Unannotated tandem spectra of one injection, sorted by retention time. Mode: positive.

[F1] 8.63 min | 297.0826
Major:
281.058,266.999,225.042,248.989,284.032,223.027,137.100,95.086,109.086,221.200,135.076,213.184,253.178,261.214,265.018,217.037,261.255,119.083

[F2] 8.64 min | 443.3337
Major:
443.334,121.063
Minor:
441.254,407.315,169.161,441.219,276.153,159.045,118.086,245.136,308.030,423.282,395.051,438.822,441.322,169.072,317.115,141.130

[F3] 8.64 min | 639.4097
Major:
639.404,636.458,184.070,287.143,217.117,263.158,432.212,169.048,608.336,553.294,89.058,321.253
Minor:
153.056,113.135,161.080,329.169,605.373,629.367

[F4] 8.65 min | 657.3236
Major:
657.327,177.116,446.215,183.060
Minor:
262.080,199.109,329.175,214.137,583.251,316.172,445.222,123.080,242.081,373.191,285.140,89.061,655.414,159.043

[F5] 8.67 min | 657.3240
Major:
657.322
Minor:
89.061,389.197,373.206,183.063,654.344,177.110,431.204,272.135,329.171,446.226,654.382,258.119,286.160,345.162,199.119,374.214,101.095

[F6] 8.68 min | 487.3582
Major:
487.361,485.290,113.064
Minor:
485.115,259.117,111.081,177.111,443.952,131.078,85.104,133.086,151.073,95.053,438.767,128.061,267.260,388.231,481.497

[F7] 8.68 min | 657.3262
Major:
657.323,446.221,89.061
Minor:
641.485,213.124,184.074,654.391,655.290,286.165,213.011,283.111,567.274,193.102,265.218,229.085,124.082,177.112,285.156

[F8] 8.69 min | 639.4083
Major:
639.409,553.289
Minor:
184.074,177.129,287.147,636.320,133.084,337.232,84.047,246.013,189.107,207.107,111.043,183.216,623.313,232.094,347.177,501.321

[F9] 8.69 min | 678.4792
Major:
678.482,184.071,177.113,662.446,244.127,597.312,247.208,102.070,221.138,222.144,89.059,248.210
Minor:
373.203,259.114,127.146,133.084,675.386,328.145

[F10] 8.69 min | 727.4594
Major:
727.457,641.347
Minor:
184.076,713.191,287.140,724.490,143.016,155.071,724.537,445.320,133.084,642.340,688.505,447.380,658.414,669.383,243.118,325.990

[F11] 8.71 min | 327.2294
Major:
327.227
Minor:
310.311,83.085,310.272,99.041,123.043,309.242,311.313,136.084,121.032,137.096,141.121,121.069,130.030,195.116,168.125,165.086,183.085

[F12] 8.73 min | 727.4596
Major:
727.464
Minor:
111.076,641.341,133.084,287.151,177.111,642.349,184.070,168.106,725.521,675.684,124.079,724.512,155.101,488.221,686.030,140.078,170.054

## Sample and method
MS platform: maXis 4G
Study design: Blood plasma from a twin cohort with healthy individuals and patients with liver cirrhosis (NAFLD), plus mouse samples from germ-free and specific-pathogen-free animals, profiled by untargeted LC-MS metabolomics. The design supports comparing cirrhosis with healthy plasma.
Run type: blank
Study: Nobel twin study blood plasma
Keywords: blood, serum, twins, NAFLD, Cirrhosis
